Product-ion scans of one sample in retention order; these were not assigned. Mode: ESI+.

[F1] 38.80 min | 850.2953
# >70%
233.1746 288.2869
# 30-70%
354.2092 621.4171 795.5443 679.4584 505.3336 737.5006
# 10-30%
447.2921 563.3740 282.2794 176.1366 291.2167 389.2494 289.2900 313.2730 227.2005 301.2521 416.1463 796.5493 299.0606 367.2686 304.2608 459.2823 251.1849 355.0695 320.2556 353.2648

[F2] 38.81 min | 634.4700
# >70%
353.2658
# 30-70%
304.2608
# 10-30%
354.2683
# <10%
305.2644 175.1333 227.2001 171.1382 233.1741 157.1217

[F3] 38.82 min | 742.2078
# >70%
227.2005 171.1380
# 30-70%
175.1330
# 10-30%
199.1692 354.2087 228.2041 157.1224 299.0615 172.1415 233.1745 183.1744
# <10%
282.2791 592.4392 355.2132 313.2733 359.0289 598.4979 353.2650 285.0093 200.1732 247.2421 265.2529 593.4406 355.0698 353.2110 309.2770 301.1402 413.2662

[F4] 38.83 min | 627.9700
# >70%
282.2789
# 30-70%
313.2733 247.2419 265.2524
# 10-30%
175.1329 355.0696 285.0092 299.0615 359.0279 239.2369 157.1223 227.2007 223.0637 149.1325 233.1747 135.1169
# <10%
356.0701 225.0426 163.1481 286.0092 177.1637 357.0677 621.4186 360.0280 300.0617 137.1326 165.1638 151.1485

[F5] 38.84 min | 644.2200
# >70%
233.1746 282.2789
# 30-70%
365.2631 313.2734 621.4187 177.1637 563.3757 247.2422 505.3348
# 10-30%
265.2521 447.2928 259.2420 291.2160 304.2603 283.2847 261.2571 389.2500 185.0808 622.4183 189.1640 320.2567 245.2263 234.1782 361.2422 362.1386 363.2915 314.2769 251.1850

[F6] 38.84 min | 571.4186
# >70%
569.4000
# 30-70%
175.1330 369.3555
# 10-30%
227.2004 233.1747 282.2791 368.3524 356.1793 304.2607 311.2940 569.3131 312.2978 247.2418 265.2525
# <10%
288.2879 292.2230 284.2925 370.3584 357.1840 447.2915 177.0551 313.2717 354.2087 228.2040 563.3766 283.2855 176.1364 159.1385

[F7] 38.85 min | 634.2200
# >70%
353.2659
# 30-70%
304.2607
# 10-30%
354.2695
# <10%
175.1330 305.2643 227.2004 157.1222 171.1378 233.1751 355.2722

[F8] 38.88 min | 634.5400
# >70%
353.2661
# 30-70%
304.2611
# 10-30%
354.2693
# <10%
175.1327 305.2646 227.2009 157.1228 171.1381 233.1748 263.2373

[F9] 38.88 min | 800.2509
# >70%
175.1329
# 30-70%
299.0614 233.1743
# 10-30%
353.2643 282.2796 795.5472 354.2065 679.4567 621.4136 344.9763 447.2918 300.0619 313.2735
# <10%
359.0273 247.2420 195.0833 176.1363 291.2156 592.4392 309.2270 505.3335 173.1170 737.5065 563.3763 307.2618 355.0682 389.2496 265.2527

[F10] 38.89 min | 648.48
# >70%
320.2558
# 10-30%
367.2817 233.1747 304.2609
# <10%
282.2792 365.2629 368.2839 621.4186 563.3762 505.3365 313.2735 447.2917 309.2780 291.2156 354.2090 318.2424 299.0622 389.2501 362.1400 366.2318 338.2370 234.1780 247.2419 265.2524 564.3833 309.2275 264.0660

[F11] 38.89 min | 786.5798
# >70%
227.2005 171.1380
# 30-70%
175.1330
# 10-30%
228.2039 233.1746 313.2734 172.1414
# <10%
282.2789 354.2096 291.2156 353.2655 176.1367 309.2786 737.5021 199.1690 679.4579 311.2938 447.2924 353.2107 320.2558 234.1777 505.3337 621.4157 265.2524 355.0699 285.0096 215.1638 367.2690

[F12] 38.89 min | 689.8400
# >70%
175.1329
# 30-70%
233.1746 157.1224 320.2559 149.0234 335.1903
# 10-30%
313.2737 371.1671 321.2592 354.2092 447.2918 679.4595 621.4187 563.3774 353.2118 176.1362 282.2792
# <10%
505.3335 389.2506 159.1380 291.2159 299.0620 325.2736 409.1642 355.0694 349.1689 285.0094 680.4641

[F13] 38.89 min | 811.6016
# >70%
175.1330
# 30-70%
233.1748 354.2090 353.2655
# 10-30%
795.5438 621.4197 737.5021 679.4588 563.3778 227.2004 320.2556 313.2737 447.2930 505.3350 533.2735 171.1379 345.2039 336.1969 282.2785 291.2156 389.2503 792.6629 304.2610 796.5511 738.5057
# <10%
311.2957 176.1364 680.4621

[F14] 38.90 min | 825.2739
# >70%
175.1330
# 30-70%
233.1748
# 10-30%
795.5432 354.2079 291.2158 176.1364
# <10%
353.2657 737.5031 234.1782 505.3345 367.2695 447.2930 563.3756 679.4606 251.1853 621.4188 497.2748 495.3419 173.1175 352.1932 320.2559 282.2787 389.2489 592.4380 215.1641 738.4994 796.5392 313.2734

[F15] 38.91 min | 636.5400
# >70%
353.2657
# 10-30%
304.2604 525.1795 354.2691 320.2558 581.2422 175.1329 393.0864 337.0228
# <10%
469.1167 305.2638 233.1746 227.2007 526.1833 157.1224 582.2458 355.2716 171.1380 321.2594 470.1226 282.2786

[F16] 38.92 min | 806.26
# >70%
175.1330
# 30-70%
313.2737 233.1746 481.8169 282.2791
# 10-30%
425.8276 354.2091 184.0737 482.8195 405.2159 443.8385 329.1776 227.2005 314.2764 247.2421 328.1788 176.1365 426.8267 353.2126 353.2656 407.8199 265.2520 245.0780
# <10%
320.2561 291.2157 239.2368 304.2603 592.4400

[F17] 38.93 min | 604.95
# >70%
321.2596 320.2556
# 30-70%
175.1329
# 10-30%
322.2634 233.1746 282.2783
# <10%
304.2599 325.7551 323.2568 247.2420 177.0547 265.2522 325.2717 322.1694 563.3759 256.2632 313.2735 340.1807 354.2093 176.1360 353.2127 234.1784 173.1174

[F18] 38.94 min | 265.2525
# >70%
69.0707 83.0862 81.0706 95.0861 97.1018
# 30-70%
109.1016 135.1171 121.1016 67.0550 57.0708 55.0551
# 10-30%
265.2529 111.1173 107.0861 149.1328 93.0705 247.2427 71.0863 123.1173 111.0805 79.0551 163.1484 85.1019 97.0654
# <10%
125.0966 151.1481 207.0311 99.0808

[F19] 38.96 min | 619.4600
# >70%
175.1330 320.2558
# 30-70%
280.2635 263.2368 233.1742 245.2265
# 10-30%
321.2585 336.2513 264.2406 281.2679 282.2783 354.2098 246.2288
# <10%
176.1359 322.2365 505.3331 278.2473 291.2156 265.2522 284.2928 179.1789 337.2551 309.2328 247.2398 250.2525 367.2698 338.2667 320.2195

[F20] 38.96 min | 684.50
# >70%
353.2659
# 10-30%
354.2692 320.2558
# <10%
175.1331 369.1834 355.2717 313.1194 181.0261 457.2654 195.0842 359.0285 157.1223 282.2780 233.1738

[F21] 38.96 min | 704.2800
# >70%
175.1329
# 30-70%
157.1223 282.2791 233.1745
# 10-30%
376.2817 313.2738 355.0694 372.1756 511.2190 371.1792 299.0614 265.2531 227.2007 285.0105 354.2096 247.2423 359.0273 679.4577 231.0625 184.9510 416.1461 363.9412
# <10%
411.1414 621.4199 702.4832 505.3338 374.1721 302.2443

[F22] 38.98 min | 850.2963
# >70%
288.2866 233.1745
# 30-70%
737.5051 795.5452 679.4603 505.3329 621.4147 563.3752 447.2928
# 10-30%
282.2792 354.2083 291.2156 796.5537 389.2488 417.1501 289.2899 353.2645 355.0694 176.1365 301.2529 416.1473 680.4608 313.2740 738.5042 320.2550 371.2385 309.2275 195.0839

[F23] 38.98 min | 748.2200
# >70%
175.1330 325.7548
# 30-70%
233.1745 313.2041 326.2569 412.2725 157.1224 282.2786 746.5105
# 10-30%
331.2148 313.2731 338.2376 301.2522 745.5085 335.1898 169.0262 447.2921 320.2568 563.3745 737.5045 187.0368 505.3361 389.2519 363.9408 227.2002 184.0740 299.0607 621.4168

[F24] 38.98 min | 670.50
# >70%
149.0233
# 30-70%
175.1329 227.2004
# 10-30%
157.1223 233.1745 283.2615 299.0613 354.2088 285.0095 355.0694 359.0281 282.2784 167.0340 361.0260 360.0287
# <10%
447.2922 320.2552 176.1362 388.1707 563.3772 621.4180 505.3361 300.0623 313.2719 225.0422 167.0555 251.0459 352.1921

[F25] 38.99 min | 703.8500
# >70%
175.1329
# 30-70%
233.1746 157.1224
# 10-30%
282.2789 313.2731 355.0699 701.4785 621.4189 371.1773 679.4606 299.0611 227.2005 416.1477 505.3343 563.3748 372.1745 169.0262 176.1362 285.0094
# <10%
231.0627 447.2924 354.2095 331.1950 349.2054 511.2194 359.0275 265.2519 291.2155

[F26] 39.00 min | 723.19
# >70%
227.2005 301.2524 171.1380
# 30-70%
354.2086 199.1693 335.1904 301.7542
# 10-30%
175.1330 592.4385 228.2038 367.1801 382.2035 233.1744 302.2556 157.1224 353.2047 336.1942
# <10%
282.2787 588.4433 167.0340 172.1413 355.2109 679.4599 621.4228 200.1725 237.0819 349.1691 320.2566

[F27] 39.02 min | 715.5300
# >70%
313.2733 329.1770 175.1331
# 30-70%
310.1587 227.2003 347.1874 157.1222 233.1746 311.1641
# 10-30%
433.1501 621.4210 679.4612 282.2786 505.3339 314.2773 283.2599 240.0809 447.2900 330.1803 563.3755 403.2159 355.2114 254.0964 354.2077 302.2678 308.1423 594.4433 226.0650

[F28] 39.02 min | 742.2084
# >70%
227.2005 171.1380
# 10-30%
199.1693 183.1744 175.1330 228.2040 354.2087 172.1413
# <10%
157.1224 233.1745 299.0611 282.2787 598.4986 592.4399 355.2122 200.1730 359.0282 593.4434 353.2646 184.1784 313.2735 463.3225 247.2420 599.5028 309.2789 285.0082 353.2103 355.0681

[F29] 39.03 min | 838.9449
# >70%
199.1692 227.2005
# 30-70%
175.1329
# 10-30%
233.1741 228.2043 304.2614
# <10%
200.1727 353.2648 176.1354 679.4591 313.2707 795.5502 621.4209 737.5011 389.2488 447.2912 320.2550 173.1174 282.2791 363.9394 355.0703

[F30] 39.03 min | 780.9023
# >70%
282.2789 354.2094 353.2111
# 30-70%
592.4390 175.1329 313.2736 247.2416 405.2147 353.2648 591.4415 328.1803 265.2523
# 10-30%
387.2037 233.1743 329.1795 593.4442 283.2842 407.2102 355.2134 346.1903 402.2195 308.7391 209.0839 184.0264 314.2772 335.1974 163.1482 354.2673

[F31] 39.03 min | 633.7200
# >70%
353.2658
# 30-70%
304.2608
# 10-30%
354.2685
# <10%
175.1332 305.2643 227.2000 157.1224

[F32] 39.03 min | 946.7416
# >70%
354.2087
# 30-70%
592.4382
# 10-30%
355.2116 593.4416 352.1892
# <10%
353.2127 335.1909 329.1766 117.0913 95.0861 81.0704 336.1959 87.0447 83.0862 100.0762 115.0754 97.1018 89.9642 146.9739 72.9378 334.1823 90.9483 594.4438 89.0604 128.9633

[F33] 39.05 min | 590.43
# >70%
310.3101
# 10-30%
311.3135 309.2032 227.2004 308.7402
# <10%
149.0234 171.1381 309.2407 175.1330 282.2786 308.2944 247.2419 353.2120 354.2087 308.0926 135.1170 291.2673 265.2524 149.1325 157.1224 305.2649 339.2062 306.2688 128.1073 142.1229 309.7431 123.1170 411.3624

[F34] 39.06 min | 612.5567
# >70%
97.1017 83.0862 69.0707
# 30-70%
95.0860 81.0706 135.1170 57.0707 121.1015 71.0864 109.1016 247.2421 111.1172 59.0500 149.1328 282.2794 114.0916 100.0763 97.0654
# 10-30%
85.1018 111.0809 107.0859 163.1480 265.2525 98.9849 55.0551 125.0963 67.0551 93.0705

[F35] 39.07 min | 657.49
# >70%
149.0233
# 10-30%
263.2367 245.2263 280.2633 167.0338 175.1331 376.2815 582.2462
# <10%
526.1819 150.0265 227.2002 233.1743 350.2571 621.4185 195.0835 231.1423 157.1222 583.2485 358.1955 563.3771 161.1322 264.2398 505.3359 147.1173 377.2850 165.1638 246.2295 179.1797

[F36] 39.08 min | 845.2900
# >70%
282.2790
# 30-70%
247.2420 265.2524
# 10-30%
283.2822 248.2453
# <10%
266.2557 175.1330 177.1638 562.4116 191.1795 233.1746 198.1853 184.1695 226.2165 212.2009 563.4198 416.1481 195.1745 205.1953 209.1902 181.1587

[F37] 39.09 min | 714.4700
# >70%
313.2735 329.1772
# 30-70%
310.1588 347.1878 175.1330
# 10-30%
311.1646 354.2095 593.4422 433.1497 240.0813 314.2765 308.1419 330.1809 355.2132 254.0965 233.1751 403.2143 227.2004 226.0650 268.1113
# <10%
385.2008 157.1221 402.2056 282.2786 594.4438 348.1904 257.2473 212.0486

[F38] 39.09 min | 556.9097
# >70%
175.1331 304.2605 282.2792
# 30-70%
356.0702 357.0678 355.0692 247.2418 299.0617 223.0638 285.0089 352.1936 233.1746 286.0096 157.1225 265.2523 300.0613 472.1971 195.0838
# 10-30%
177.0884 287.0062 225.0419 224.0641 389.1610 193.1198 354.2089 309.2004 270.2787 313.2737

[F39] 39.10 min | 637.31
# >70%
353.2660
# 30-70%
354.2689 525.1793 320.2558 304.2607
# 10-30%
581.2426 337.0230 393.0861 305.2643 175.1329 526.1846 355.2703 582.2454
# <10%
469.1169 233.1747 157.1224 227.1999 321.2597 282.2786 394.0894 171.1382 147.1164 308.0917 470.1210 328.1812 313.2711 247.2416 265.2502

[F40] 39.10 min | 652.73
# >70%
581.2430 320.2559
# 30-70%
525.1804
# 10-30%
321.2594 637.3052 227.2006
# <10%
233.1747 393.0861 582.2468 469.1178 337.0230 322.2645 353.2652 335.1910 372.1756 309.2792 228.2041 282.2791 291.2160

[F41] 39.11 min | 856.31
# >70%
227.2004 199.1693
# 30-70%
313.2735
# 10-30%
405.2142 233.1745 228.2038 853.5854 314.2768 200.1725
# <10%
385.2035 854.5787 621.4185 419.1173 329.1774 403.2158 795.5450 679.4573 737.5043 407.2099 282.2789 239.2375 447.2920 461.2410 387.2036 505.3339 563.3783 737.2278 402.2157

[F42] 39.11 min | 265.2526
# >70%
83.0862 95.0861 69.0706 97.1017 81.0705
# 30-70%
109.1016 135.1169 121.1014 67.0550 149.1326 57.0708 111.1172 55.0551
# 10-30%
265.2516 107.0860 93.0704 71.0862 247.2413 123.1170 97.0654 111.0809 79.0549 139.1118 163.1482 85.1018 164.9845 98.9847 137.1320

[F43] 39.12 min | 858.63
# >70%
227.2005 199.1693
# 10-30%
313.2734 228.2040 233.1746 853.5859 200.1729
# <10%
795.5471 679.4575 737.5050 282.2797 314.2761 353.2641 354.2099 528.1998 621.4182 407.2100 563.3726 447.2940 505.3337 854.5953 389.2490 329.1779 353.2115 307.2630 239.2365 447.1100 737.2280

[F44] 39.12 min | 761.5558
# >70%
313.2734 328.1803
# 30-70%
329.1784 175.1329 346.1907
# 10-30%
227.2006 347.1892 157.1224 314.2772 310.1684 313.2049 233.1745 403.2159 405.2149 402.2164 481.8167 354.2093 191.9822 330.1808 311.1673 282.2790 425.8289 353.2660 385.2036 592.4405 384.2052 239.2370
# <10%
304.2606

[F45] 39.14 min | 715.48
# >70%
313.2733 329.1771 310.1586
# 30-70%
311.1642 347.1880
# 10-30%
314.2767 308.1419 240.0807 330.1808 226.0650 254.0954 175.1329 212.0492 268.1120 433.1484 403.2120 402.2056 385.2005
# <10%
227.1994 312.1689 257.2469 157.1223 283.2623 348.1906 419.1151 233.1736 309.1470 358.2162

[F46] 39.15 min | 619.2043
# >70%
175.1329
# 30-70%
320.2558 233.1743 263.2370 280.2629
# 10-30%
245.2261 339.2873 321.2593 336.2527 264.2389 447.2905 313.2733 246.2292 505.3335 282.2776
# <10%
281.2671 336.3246 309.2252 318.9222 563.3769 313.2340 291.2162 176.1360 239.1074 234.1789 337.2929 304.2603 389.2496

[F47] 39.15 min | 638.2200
# >70%
525.1800 581.2429
# 30-70%
337.0234 393.0858 354.2691 320.2559 175.1329 353.2655 469.1172
# 10-30%
582.2466 526.1833 157.1224 355.2709 233.1749 305.2636 282.2784 313.2723 328.1805
# <10%
394.0895 321.2599 239.0470 402.2160 309.2014 583.2491 470.1225 304.2599 338.0269 247.2412

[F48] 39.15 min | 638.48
# >70%
525.1802 581.2432
# 30-70%
337.0236 320.2557 393.0862 175.1330 526.1848
# 10-30%
354.2695 469.1171 582.2450 233.1746 353.2653 157.1223 355.2708 282.2790 328.1813 313.2737 321.2587
# <10%
309.2010 402.2171 247.2420 308.0931 338.0263 305.2635 394.0897 239.0470 147.1171 470.1216

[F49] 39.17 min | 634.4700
# >70%
353.2660
# 10-30%
304.2607 354.2687
# <10%
305.2642 175.1330 355.2724 227.2008 157.1223

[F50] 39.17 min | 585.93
# >70%
304.2609
# 30-70%
256.2635
# 10-30%
305.2645
# <10%
257.2661 175.1329 227.2006 306.2736 157.1223

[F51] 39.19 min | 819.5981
# >70%
350.2575
# 30-70%
231.1429 350.7591
# 10-30%
313.2731 175.1331 387.2422 313.2050 581.2424
# <10%
233.1750 223.0487 351.2609 659.2890 331.2154 256.2636 282.2793 195.0836 239.2364 353.2665 525.1800 314.2759 184.0731 247.2417 388.2446 329.1774 489.3347 582.2462 637.3055 416.2233

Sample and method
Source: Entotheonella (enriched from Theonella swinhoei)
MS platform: Q Exactive
Study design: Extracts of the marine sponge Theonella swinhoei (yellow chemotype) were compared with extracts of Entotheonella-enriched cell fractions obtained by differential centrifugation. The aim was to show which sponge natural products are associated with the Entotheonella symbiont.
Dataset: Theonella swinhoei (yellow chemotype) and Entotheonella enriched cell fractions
